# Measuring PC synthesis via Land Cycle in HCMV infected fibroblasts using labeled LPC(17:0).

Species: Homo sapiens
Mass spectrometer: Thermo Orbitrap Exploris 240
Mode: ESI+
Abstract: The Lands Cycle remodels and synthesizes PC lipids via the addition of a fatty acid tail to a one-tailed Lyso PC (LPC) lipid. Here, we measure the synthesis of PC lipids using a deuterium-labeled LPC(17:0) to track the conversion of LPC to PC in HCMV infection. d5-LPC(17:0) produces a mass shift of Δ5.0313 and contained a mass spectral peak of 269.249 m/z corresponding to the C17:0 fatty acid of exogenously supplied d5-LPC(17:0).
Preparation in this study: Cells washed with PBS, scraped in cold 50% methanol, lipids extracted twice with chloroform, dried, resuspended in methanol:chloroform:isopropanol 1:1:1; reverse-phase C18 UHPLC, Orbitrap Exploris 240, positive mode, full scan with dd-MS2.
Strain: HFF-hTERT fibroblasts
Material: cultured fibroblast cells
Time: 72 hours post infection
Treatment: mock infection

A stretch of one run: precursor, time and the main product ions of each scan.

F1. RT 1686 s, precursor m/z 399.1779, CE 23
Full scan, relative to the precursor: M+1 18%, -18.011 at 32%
>60%	399.178
<5%	228.965; 106.047; 373.040; 64.917; 69.928

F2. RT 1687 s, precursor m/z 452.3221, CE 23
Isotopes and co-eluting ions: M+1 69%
>60%	202.089
25-60%	178.876; 72.039; 57.056; 88.978; 94.099; 144.062; 214.936; 270.734; 85.053

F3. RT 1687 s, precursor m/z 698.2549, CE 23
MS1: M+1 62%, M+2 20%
>60%	228.959; 202.089; 228.973; 221.084; 369.121
25-60%	88.978; 365.441; 84.010; 463.374; 402.189; 557.030; 460.002

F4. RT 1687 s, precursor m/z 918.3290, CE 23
>60%	228.972
25-60%	630.288; 483.368; 830.338; 351.694; 440.654; 478.205

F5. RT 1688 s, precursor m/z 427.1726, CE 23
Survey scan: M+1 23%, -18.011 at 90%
>60%	427.173
5-25%	340.662; 234.823; 94.976

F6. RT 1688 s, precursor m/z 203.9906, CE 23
>60%	203.991
5-25%	186.129; 179.018

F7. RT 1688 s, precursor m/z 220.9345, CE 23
>60%	90.977
25-60%	55.000; 101.034; 132.944

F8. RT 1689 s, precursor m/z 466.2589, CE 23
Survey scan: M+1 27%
>60%	228.963; 202.089
25-60%	458.795; 376.225; 66.072; 414.745; 175.944; 125.024; 200.226; 136.932

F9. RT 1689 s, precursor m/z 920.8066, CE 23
>60%	202.089; 228.965; 840.190; 276.995; 306.843; 344.402; 182.845

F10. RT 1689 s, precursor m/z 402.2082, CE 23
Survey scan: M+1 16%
>60%	228.967; 302.516; 80.830
25-60%	206.472; 76.698; 58.901; 105.274; 79.728; 96.303; 69.566

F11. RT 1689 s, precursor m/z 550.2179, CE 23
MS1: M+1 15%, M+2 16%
>60%	203.171; 257.889; 89.012; 61.963

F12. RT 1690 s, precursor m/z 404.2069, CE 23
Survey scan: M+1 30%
>60%	139.922; 165.659; 143.765; 130.305; 118.953; 88.978; 64.433; 58.382; 106.367; 112.706; 109.398; 71.513

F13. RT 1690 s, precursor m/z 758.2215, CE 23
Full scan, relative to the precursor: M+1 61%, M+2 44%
>60%	299.062
25-60%	429.088; 355.069; 503.105; 415.036; 359.029; 281.050
5-25%	239.096; 149.045; 341.018; 221.085; 225.043; 228.970; 295.105; 202.089; 167.056; 80.948; 228.957
<5%	99.924; 311.277

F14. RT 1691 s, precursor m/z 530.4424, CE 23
>60%	202.089
25-60%	154.082; 474.427; 123.953; 267.325

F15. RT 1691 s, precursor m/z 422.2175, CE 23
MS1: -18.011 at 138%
>60%	357.426; 151.079; 315.137; 299.195; 53.906; 181.079; 209.117; 253.979

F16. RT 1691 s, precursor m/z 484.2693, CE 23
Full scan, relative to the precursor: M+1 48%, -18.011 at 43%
>60%	484.275; 228.969
25-60%	285.220; 162.915; 88.978; 184.831

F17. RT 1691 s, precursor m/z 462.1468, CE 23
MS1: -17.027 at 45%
>60%	202.089; 86.013; 343.050; 111.108; 187.919; 282.785; 253.832
25-60%	269.214; 337.058; 290.779; 427.767

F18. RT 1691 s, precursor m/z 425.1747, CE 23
>60%	425.174
25-60%	191.098; 228.972; 335.143; 246.088
5-25%	120.998; 125.052

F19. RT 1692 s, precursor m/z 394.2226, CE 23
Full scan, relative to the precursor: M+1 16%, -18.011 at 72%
>60%	88.978; 176.146; 133.826; 58.922

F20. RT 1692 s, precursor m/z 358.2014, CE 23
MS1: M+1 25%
>60%	202.089; 228.961
25-60%	202.814; 228.973; 101.976; 330.317; 111.904; 100.884

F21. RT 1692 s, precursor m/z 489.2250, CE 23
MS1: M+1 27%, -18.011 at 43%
>60%	489.225
5-25%	202.089; 75.035; 306.014; 397.830; 178.992; 169.060; 102.880; 400.981; 195.977; 380.004; 174.891

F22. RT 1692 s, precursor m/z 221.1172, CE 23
>60%	221.117
5-25%	90.977; 185.208; 198.950; 87.091; 82.913

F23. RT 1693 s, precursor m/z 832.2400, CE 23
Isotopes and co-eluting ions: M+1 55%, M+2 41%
>60%	355.069
5-25%	299.062; 415.036; 429.089; 281.051; 359.028; 228.963; 239.096; 225.970; 409.676; 722.385; 645.598; 725.999

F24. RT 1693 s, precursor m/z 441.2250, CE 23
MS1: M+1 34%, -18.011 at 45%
>60%	441.224
<5%	55.022; 109.957; 437.682; 170.039

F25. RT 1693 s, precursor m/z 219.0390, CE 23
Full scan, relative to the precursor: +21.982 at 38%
>60%	219.038
5-25%	202.089; 88.978

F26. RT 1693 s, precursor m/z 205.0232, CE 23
>60%	205.023
5-25%	88.978; 182.214; 105.114; 115.115

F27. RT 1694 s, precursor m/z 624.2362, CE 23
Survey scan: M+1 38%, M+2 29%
>60%	228.964; 396.160; 586.567; 409.920

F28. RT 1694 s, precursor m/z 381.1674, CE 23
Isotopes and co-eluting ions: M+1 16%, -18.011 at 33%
>60%	381.167
5-25%	88.978; 60.975; 312.173; 152.839; 92.114; 316.093; 160.803; 221.864; 267.040

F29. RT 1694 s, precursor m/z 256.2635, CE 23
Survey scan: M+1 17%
>60%	256.263

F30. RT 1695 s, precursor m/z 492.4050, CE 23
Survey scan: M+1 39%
>60%	202.089; 131.038
25-60%	150.981; 179.963; 131.044; 96.994

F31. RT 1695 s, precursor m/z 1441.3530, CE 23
>60%	1237.641; 1395.341; 435.492; 469.693; 205.218; 352.238

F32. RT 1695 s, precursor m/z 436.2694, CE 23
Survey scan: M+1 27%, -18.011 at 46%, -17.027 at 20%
>60%	202.089
25-60%	159.988; 379.020; 395.471; 347.069

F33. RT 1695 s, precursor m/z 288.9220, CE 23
>60%	220.935; 73.953; 266.301; 228.966; 101.068; 189.786; 59.044

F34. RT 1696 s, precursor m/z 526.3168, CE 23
>60%	88.978; 308.146; 228.838; 344.398; 257.884

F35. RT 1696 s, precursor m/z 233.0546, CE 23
>60%	233.054
5-25%	88.978; 228.968; 98.082; 62.987; 94.885; 131.852; 77.094; 78.075

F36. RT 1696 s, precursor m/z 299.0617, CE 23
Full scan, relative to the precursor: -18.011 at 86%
>60%	225.128; 228.970; 299.063
25-60%	197.815; 253.203; 58.913; 126.991

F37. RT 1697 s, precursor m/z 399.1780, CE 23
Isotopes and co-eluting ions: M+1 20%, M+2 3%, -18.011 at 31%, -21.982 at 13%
>60%	399.178
5-25%	202.078
<5%	228.966; 111.852; 282.995; 141.984; 390.031

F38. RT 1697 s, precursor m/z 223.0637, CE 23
>60%	202.078; 223.064
5-25%	64.928; 189.083; 77.109; 144.101; 85.884

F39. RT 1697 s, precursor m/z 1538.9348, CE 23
>60%	202.078
5-25%	212.539; 1396.476; 544.037; 1363.487; 151.204; 260.379; 524.482; 492.709

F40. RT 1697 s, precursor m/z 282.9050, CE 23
>60%	202.078
25-60%	228.968

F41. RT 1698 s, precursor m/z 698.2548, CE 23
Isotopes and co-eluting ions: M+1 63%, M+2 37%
>60%	295.103; 221.084; 88.978; 194.250; 592.395; 228.966
25-60%	269.198; 477.383

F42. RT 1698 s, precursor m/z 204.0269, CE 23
>60%	204.027
25-60%	202.078
5-25%	170.222; 201.922; 104.965; 201.967; 156.924

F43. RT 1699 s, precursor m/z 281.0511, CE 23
>60%	202.077
25-60%	228.969
5-25%	55.028; 88.978; 217.174; 84.913; 150.833; 124.835

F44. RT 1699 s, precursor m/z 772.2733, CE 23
>60%	202.078
25-60%	228.966; 80.948
5-25%	88.978; 220.117; 154.084; 535.803

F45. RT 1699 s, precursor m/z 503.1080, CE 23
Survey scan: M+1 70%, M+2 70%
>60%	202.078
25-60%	299.062
5-25%	149.045; 415.037; 448.157; 281.053; 203.086; 155.006; 193.162

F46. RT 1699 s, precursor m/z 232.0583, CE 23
>60%	232.058
25-60%	202.089
5-25%	228.967; 143.887; 226.787; 175.840

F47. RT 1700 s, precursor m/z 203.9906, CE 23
>60%	203.991
5-25%	165.141; 73.035

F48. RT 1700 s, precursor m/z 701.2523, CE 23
>60%	202.089; 138.010
25-60%	678.190; 224.974; 149.006; 186.149; 160.155; 389.026

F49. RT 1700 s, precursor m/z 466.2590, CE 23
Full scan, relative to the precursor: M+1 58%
>60%	228.967
25-60%	206.217; 75.977; 155.855

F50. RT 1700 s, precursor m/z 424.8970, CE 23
>60%	83.995; 420.824; 193.169; 88.978; 403.076

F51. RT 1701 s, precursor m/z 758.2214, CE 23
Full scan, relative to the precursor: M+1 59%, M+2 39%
>60%	299.062; 429.089
25-60%	503.107; 355.070; 359.029; 281.051; 415.036
5-25%	239.095; 221.084; 149.045; 341.018; 475.005; 295.102; 167.055; 225.043; 228.968; 150.845; 113.909; 472.122; 533.511; 628.449; 391.199

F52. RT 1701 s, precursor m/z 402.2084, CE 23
>60%	366.294; 139.123; 123.938; 250.096; 95.960; 148.925

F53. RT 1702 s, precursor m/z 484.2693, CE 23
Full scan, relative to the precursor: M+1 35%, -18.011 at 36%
>60%	228.964; 484.273
25-60%	293.101; 481.163; 320.719; 98.915; 184.894; 127.938; 371.243; 435.723; 103.088; 336.799; 83.023

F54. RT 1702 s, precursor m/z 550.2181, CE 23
>60%	202.089
25-60%	142.109; 126.971; 100.998; 234.153

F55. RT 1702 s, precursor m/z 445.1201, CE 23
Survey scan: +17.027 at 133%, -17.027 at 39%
>60%	202.089
25-60%	342.899; 316.292; 89.064; 175.954; 212.150

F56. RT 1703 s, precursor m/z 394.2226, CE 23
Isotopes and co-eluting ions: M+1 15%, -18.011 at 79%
>60%	228.959; 199.811; 88.978; 272.171; 178.135; 178.882; 52.934

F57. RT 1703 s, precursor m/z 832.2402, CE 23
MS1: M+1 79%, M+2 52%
>60%	355.069
5-25%	299.062; 202.089; 239.096; 415.039; 228.969; 281.052; 221.084; 429.087; 409.664; 113.954; 282.983; 171.987; 355.092; 362.365; 375.041; 704.290

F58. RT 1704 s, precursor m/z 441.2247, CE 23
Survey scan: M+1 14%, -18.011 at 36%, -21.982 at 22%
>60%	441.224
5-25%	228.966
<5%	88.978; 88.038; 72.921; 306.943; 141.119

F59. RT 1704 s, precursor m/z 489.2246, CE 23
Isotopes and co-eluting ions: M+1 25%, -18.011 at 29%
>60%	489.226
5-25%	163.989; 457.925; 382.225; 343.236; 264.225; 260.184; 307.080; 210.777

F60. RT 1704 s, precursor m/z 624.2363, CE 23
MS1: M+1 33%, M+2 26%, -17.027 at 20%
>60%	203.086
25-60%	228.962; 84.960; 179.155; 552.116; 228.976; 601.588; 69.092; 128.909; 71.877

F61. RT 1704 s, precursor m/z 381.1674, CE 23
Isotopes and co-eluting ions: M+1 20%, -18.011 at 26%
>60%	381.167
5-25%	202.089; 176.822; 94.955

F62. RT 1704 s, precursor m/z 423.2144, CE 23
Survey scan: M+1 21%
>60%	423.214
5-25%	202.089; 71.949; 150.955; 184.922

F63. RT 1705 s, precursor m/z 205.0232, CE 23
>60%	205.023
5-25%	88.978; 104.076
